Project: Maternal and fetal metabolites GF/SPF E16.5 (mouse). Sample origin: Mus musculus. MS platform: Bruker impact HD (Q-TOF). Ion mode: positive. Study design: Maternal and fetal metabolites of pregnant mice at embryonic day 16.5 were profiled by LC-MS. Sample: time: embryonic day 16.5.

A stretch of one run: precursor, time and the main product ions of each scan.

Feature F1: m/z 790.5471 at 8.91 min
184.0712	911
185.0755	96
603.5353	227
604.5399	91
605.5500	1000
606.5525	371
607.5556	105
649.5229	729
650.5253	306
651.5265	109
786.6048	131
787.4958	136
787.6127	215
787.6649	124
788.5350	119
788.6321	84
788.6770	108
790.5461	788

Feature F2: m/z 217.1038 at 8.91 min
81.0692	94
116.9695	63
133.9277	124
134.8757	54
135.9207	112
151.9384	187
156.8887	76
174.9570	39
175.9529	48
176.9339	76
176.9679	88
181.0187	91
184.1168	63
192.9798	82
193.8669	66
195.9838	63
213.0031	48
217.1034	1000

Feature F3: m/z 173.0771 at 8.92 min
124.0168	77
125.9629	199
131.9302	172
132.0038	96
133.9310	107
135.9240	92
137.9713	115
142.9524	73
145.0751	107
146.0775	84
148.9173	96
149.9390	134
151.0060	100
153.9551	126
154.9680	134
165.9684	65
168.9983	146
173.0766	1000

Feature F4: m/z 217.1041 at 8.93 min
98.9757	115
133.9323	190
134.9597	50
135.9271	110
139.9968	52
143.9507	47
151.9471	117
156.8868	67
174.9534	97
176.0905	65
176.9447	70
183.0221	40
193.0057	125
193.9771	52
210.8816	95
217.1034	1000

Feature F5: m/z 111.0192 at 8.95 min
75.9325	78
77.9983	132
78.9981	469
82.9939	128
83.9965	268
87.0039	658
88.0044	1000
90.0044	91
91.0045	206
92.0017	70
96.0127	99
97.0088	897
98.0030	350
99.0096	210
100.0124	276
106.0127	136
109.0165	354
111.0190	144

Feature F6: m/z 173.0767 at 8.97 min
75.0244	178
88.9500	96
89.9029	120
125.9662	106
130.0623	178
130.9318	96
131.9283	245
132.0005	111
132.8898	130
139.9404	77
143.9721	101
148.0865	149
149.9388	87
157.0703	62
173.0790	1000

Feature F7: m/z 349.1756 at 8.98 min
151.9336	48
158.9614	45
160.9513	52
168.9504	45
184.0711	45
211.1355	52
227.1987	63
227.9213	39
241.9529	39
266.9518	106
272.8531	39
282.8783	52
309.8851	45
318.0818	47
339.1021	69
340.6634	50
343.2888	60
349.1736	1000

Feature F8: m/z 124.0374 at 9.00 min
80.0470	43
82.0628	31
83.0663	21
91.0259	34
113.9628	63
115.9612	38
116.9737	21
124.0370	1000

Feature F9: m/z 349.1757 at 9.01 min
123.1048	38
136.0567	60
153.1638	42
159.0216	52
181.0800	48
184.0708	183
188.9392	40
218.8870	34
223.9078	48
232.8617	40
262.9113	70
264.2629	38
266.9244	40
302.0753	52
319.1552	62
328.8880	56
347.1751	36
349.1748	1000

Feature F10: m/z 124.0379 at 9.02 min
99.9456	33
100.0300	13
100.9521	15
113.9606	45
114.9566	12
115.9615	7
124.0378	1000

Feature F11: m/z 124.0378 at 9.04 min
83.9513	9
99.9475	10
100.0350	16
106.0708	11
111.0222	18
112.0261	12
113.0132	15
113.9620	13
114.9639	24
116.9703	21
124.0383	1000

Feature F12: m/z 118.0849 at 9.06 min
76.9336	51
91.0538	47
101.0590	30
103.9502	39
118.0855	1000

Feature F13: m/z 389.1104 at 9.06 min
133.0121	148
167.0524	245
207.0307	555
223.0608	1000
224.0662	110
225.0441	506
281.0453	148
297.0807	261
299.0620	229
300.0577	168
303.0738	132
313.2038	113
337.6917	113
362.2626	261
371.2659	335
371.7789	132
373.1789	129
377.0004	113

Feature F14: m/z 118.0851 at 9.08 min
94.9433	38
95.0313	70
104.9249	63
118.0847	1000

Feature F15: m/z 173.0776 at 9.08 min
74.9094	34
128.0524	71
131.9275	63
141.0432	63
149.9330	94
149.9611	60
151.9426	43
154.1326	114
154.9426	60
154.9631	57
155.9752	37
156.1385	103
167.9500	46
167.9686	63
173.0764	1000

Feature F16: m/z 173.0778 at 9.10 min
92.9032	77
98.9729	73
125.9623	77
131.9278	128
132.8883	44
133.9292	168
150.0125	69
153.9563	73
154.1385	102
155.9710	186
157.9601	58
167.9848	128
173.0772	1000

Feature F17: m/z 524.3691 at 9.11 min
104.1050	90
125.0002	75
136.0044	70
184.0720	1000
185.0846	77
239.9385	85
251.0320	90
268.8934	82
273.0811	85
333.2094	75
341.3000	418
368.9008	75
405.0016	92
470.6598	80
489.6814	119
505.6628	75
521.3021	80
524.3740	542

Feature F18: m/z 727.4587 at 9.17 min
133.0888	52
146.9809	46
184.0709	305
185.0709	37
246.2464	33
253.1983	29
271.1516	41
542.4860	72
543.4913	42
589.7521	29
660.7061	40
666.4865	77
666.5278	58
667.4882	70
723.5010	28
724.5089	71
725.5559	171
727.4592	1000

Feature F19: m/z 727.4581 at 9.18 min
175.1366	41
184.0711	271
214.9442	37
219.1562	31
253.2873	40
523.5229	35
542.4964	135
543.4818	36
543.5219	39
562.3635	35
591.0425	32
642.6275	38
666.4784	184
667.5203	113
668.4789	42
724.5104	39
725.5627	358
727.4606	1000

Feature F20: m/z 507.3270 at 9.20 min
109.1004	58
136.9263	93
211.9726	56
299.0268	56
337.0367	58
339.1796	83
339.2855	62
351.4046	101
367.3174	183
368.3250	67
371.2681	95
461.2582	63
463.7640	72
487.3469	67
490.5160	58
504.3048	102
505.3525	65
507.3293	1000

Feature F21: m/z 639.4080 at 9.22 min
104.1042	37
146.9955	48
184.0728	48
198.9637	35
200.0218	36
290.3197	33
294.1172	31
320.0563	36
337.1982	31
342.1212	49
532.8760	37
534.8774	41
558.2151	31
578.2911	54
601.1860	33
606.2799	58
636.4926	47
639.4069	1000

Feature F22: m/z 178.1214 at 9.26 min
119.0501	63
125.9661	66
125.9859	78
135.9293	145
137.9269	139
178.1187	1000

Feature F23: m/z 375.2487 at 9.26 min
114.9660	111
174.9001	111
184.9930	125
189.8762	148
235.9395	125
251.1499	236
260.9956	144
267.9182	116
271.1264	139
292.8210	130
316.8664	134
330.8382	139
332.1692	185
336.1642	120
337.1988	157
350.9160	116
373.2522	107
375.2472	1000

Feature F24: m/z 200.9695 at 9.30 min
116.9879	308
118.9409	271
120.0600	233
122.0262	196
130.0144	286
136.9535	196
142.0164	196
143.9770	188
150.9741	211
158.9491	188
159.9738	308
161.0918	211
171.9699	158
177.9535	1000
177.9747	301
194.9887	173
195.9646	316
196.9678	308

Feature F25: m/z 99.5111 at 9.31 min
87.0025	935
88.0015	944
88.0918	139
93.0009	444
96.0083	241
97.0075	1000
98.0012	491

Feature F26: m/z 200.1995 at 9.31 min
83.0812	74
98.9724	86
114.9488	67
116.9693	53
126.9653	44
134.9558	53
137.9604	44
139.0104	49
157.9751	309
159.0037	51
159.9470	49
159.9668	67
166.9882	49
172.9560	60
175.9768	161
177.9564	95
189.0055	47
200.1992	1000

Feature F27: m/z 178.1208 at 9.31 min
119.0482	211
122.0984	37
125.0686	109
135.9136	48
135.9318	112
152.9617	37
154.9574	85
156.9773	65
157.9760	112
159.9357	85
170.9452	112
178.1201	1000

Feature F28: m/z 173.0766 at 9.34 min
115.9573	63
116.9697	53
131.9285	204
142.9520	106
148.9478	67
149.9425	70
151.9342	56
156.8940	77
157.9749	81
173.0778	1000

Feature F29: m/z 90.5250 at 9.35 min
77.9835	156
77.9989	1000
87.0032	591
87.0572	226
88.0041	882
89.0013	167

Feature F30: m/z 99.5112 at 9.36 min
77.9972	676
79.0001	423
83.9978	352
87.0039	1000
88.0041	803
88.0200	211
96.9942	451

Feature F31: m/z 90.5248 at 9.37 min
77.9987	212
79.0003	223
83.9494	99
83.9867	95
87.0029	1000
88.0031	473

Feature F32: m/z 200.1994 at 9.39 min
81.0722	65
98.9774	97
113.9836	34
114.9529	42
128.9607	39
131.9942	40
134.9565	64
140.9977	73
141.0449	39
156.8837	39
157.9671	46
159.9712	97
175.8442	48
175.9825	119
182.1895	58
185.9833	60
195.9673	39
200.1999	1000

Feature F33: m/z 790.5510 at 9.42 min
147.1177	44
184.0723	1000
308.2947	50
339.2844	49
352.2811	77
603.5340	106
605.5502	614
606.5519	239
649.5198	430
650.5284	104
786.5975	162
786.8857	40
787.6073	245
787.6785	117
788.5378	137
788.6074	119
788.6824	98
788.9106	43

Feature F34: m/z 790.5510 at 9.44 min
184.0719	1000
185.0733	72
308.2955	42
339.2902	67
603.5398	143
604.5325	42
605.5513	542
606.5513	134
607.5485	54
649.5220	412
650.5193	113
651.5241	52
786.6025	148
787.5971	132
787.6587	62
788.5306	52
788.6108	78
790.5475	287

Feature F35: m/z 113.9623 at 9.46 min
74.9351	133
78.9964	156
89.9490	246
90.0010	1000
91.0078	142
95.0280	199
98.0064	175
99.0048	815
100.0147	142
101.0114	104
102.0054	232
102.9511	104
108.0103	550
111.0114	355
113.9611	640

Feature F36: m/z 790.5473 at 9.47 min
124.9974	65
149.1308	81
184.0719	1000
185.0771	171
603.5322	94
604.5366	98
605.5449	500
606.5513	263
649.5157	519
650.5229	253
786.6112	86
787.5219	122
787.6058	134
787.6703	144
788.5524	82
788.6037	90
788.6661	64
790.5465	341

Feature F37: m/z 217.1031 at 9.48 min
110.0711	53
133.9286	184
133.9713	68
135.9282	205
149.0547	70
151.9346	79
156.1023	92
174.9525	126
176.9517	132
191.1363	34
192.9307	85
192.9693	47
193.9182	56
205.0573	47
209.0192	26
217.1031	1000

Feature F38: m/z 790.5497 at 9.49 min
184.0720	1000
185.0756	94
265.2429	69
339.2876	65
603.5314	154
604.5411	141
605.5502	585
606.5529	321
607.5575	89
649.5165	430
650.5199	250
786.5970	141
787.6078	293
787.6605	180
788.5237	108
788.6158	122
788.6616	75
790.5437	584

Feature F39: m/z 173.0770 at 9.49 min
86.0568	109
92.9663	83
130.0592	75
131.9280	252
131.9736	68
150.9638	105
151.9230	68
152.9979	94
156.8916	120
163.9765	173
165.8123	83
173.0761	1000

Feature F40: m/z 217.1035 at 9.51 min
133.9286	179
152.9659	67
153.9390	58
163.0444	96
173.0815	121
173.9828	104
174.9535	83
177.0150	183
181.1561	108
217.0999	1000

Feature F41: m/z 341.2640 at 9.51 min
83.0842	517
103.0831	400
131.9279	450
143.0927	400
154.9169	417
163.0767	417
184.0704	917
219.9055	517
233.8878	400
240.2384	1000
240.8664	367
249.1066	367
266.9479	333
278.0588	350
298.9004	533
318.9018	367
331.0620	417
339.2331	400

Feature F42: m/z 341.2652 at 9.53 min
163.0813	135
171.0656	131
189.0467	135
195.1372	140
213.0360	100
233.9115	100
235.9122	131
240.2615	96
241.2302	100
257.8173	100
264.2623	188
277.8750	92
292.9331	153
316.9416	140
318.6899	170
332.1726	170
339.2788	114
341.2632	1000

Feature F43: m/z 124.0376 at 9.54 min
81.0499	15
90.9464	22
91.0273	30
101.0039	12
102.9676	11
109.9420	14
113.9635	53
115.9647	12
116.9686	16
124.0380	1000

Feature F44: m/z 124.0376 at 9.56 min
79.0155	17
79.0509	21
83.0615	26
98.0161	15
100.9443	10
107.0580	17
113.0114	12
113.9615	21
115.9386	10
115.9622	44
116.0609	7
124.0374	1000

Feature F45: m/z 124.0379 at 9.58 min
80.0490	20
113.9659	42
115.9625	27
124.0380	1000

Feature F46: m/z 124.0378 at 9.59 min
99.9232	18
99.9471	18
113.9614	86
116.9726	18
124.0380	1000

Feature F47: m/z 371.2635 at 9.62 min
109.0995	103
140.8973	127
147.0765	99
166.1211	107
180.9590	95
184.0694	155
184.9828	119
213.1369	103
239.1415	175
258.0303	91
268.2559	91
331.1861	103
341.6536	119
351.3272	107
361.0140	111
362.2609	95
369.2849	131
371.2654	1000

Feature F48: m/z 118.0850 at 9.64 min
94.9467	67
98.9821	65
118.0845	1000

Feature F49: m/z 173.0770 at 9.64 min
90.9443	144
112.0820	132
125.9632	54
126.9535	62
127.0184	82
130.0678	152
130.9519	89
131.9553	195
133.9253	144
142.9523	97
148.9675	117
149.9436	101
153.9509	101
163.9714	93
173.0750	1000

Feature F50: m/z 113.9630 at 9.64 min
80.9929	265
83.0098	418
83.0607	326
89.9180	286
89.9995	510
91.0029	388
99.0221	255
100.0049	184
111.0021	377
113.9630	1000

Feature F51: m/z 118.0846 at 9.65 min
116.9776	31
117.0201	31
117.0734	55
117.9571	130
118.0832	1000

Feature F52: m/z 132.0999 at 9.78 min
74.9360	27
86.0946	340
87.9994	62
90.9478	31
97.1112	58
100.0138	54
101.0084	62
107.0236	40
110.0279	52
111.0173	167
115.9610	38
126.9694	65
132.1007	1000

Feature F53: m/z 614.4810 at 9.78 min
89.0579	130
121.1024	93
133.0865	380
153.0911	67
177.1108	223
215.8663	67
297.8399	84
327.7669	70
330.8849	67
335.0231	101
362.1676	72
415.2517	446
479.8161	78
511.1943	87
551.8906	87
556.2128	70
611.3616	116
614.4809	1000

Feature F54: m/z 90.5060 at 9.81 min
77.9963	281
78.9972	108
79.0105	93
83.9964	114
87.0038	293
88.0032	1000

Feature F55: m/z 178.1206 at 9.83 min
97.9830	69
119.0492	133
136.9220	48
153.9289	36
162.9959	106
178.1229	1000

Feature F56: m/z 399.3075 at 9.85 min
86.0942	53
163.0103	38
180.9547	36
184.0703	142
282.1533	33
335.1888	43
337.1956	43
362.2616	33
378.7588	59
379.2502	40
379.7534	51
379.9837	44
382.2521	33
388.2493	36
389.2593	108
390.2465	52
390.7496	50
399.3050	1000

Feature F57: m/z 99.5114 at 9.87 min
78.9948	346
83.9942	159
87.0022	1000
88.0039	495
89.8994	336
93.0021	280
97.0069	402

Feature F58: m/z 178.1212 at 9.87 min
97.9900	167
98.9712	79
115.9610	72
119.0462	285
120.9655	62
121.0611	69
135.9092	59
136.0825	52
151.9689	121
152.0211	89
153.9384	92
156.1422	82
178.1196	1000

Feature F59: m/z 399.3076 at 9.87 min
84.0791	39
177.0478	28
184.0719	121
241.2505	28
315.8149	34
319.1936	38
321.2099	29
333.0645	30
337.2083	29
341.7697	30
355.2084	28
371.2489	59
379.7496	29
380.2581	91
389.2433	33
389.7792	29
397.7428	37
399.3072	1000

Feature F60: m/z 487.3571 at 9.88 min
107.9659	73
163.0220	84
255.9875	68
257.8296	97
270.8860	87
300.0463	73
348.0706	66
364.6937	76
371.0378	100
406.6913	87
410.9314	71
427.1836	87
435.2471	73
455.2377	84
467.7346	66
479.7205	73
485.3543	84
487.3568	1000
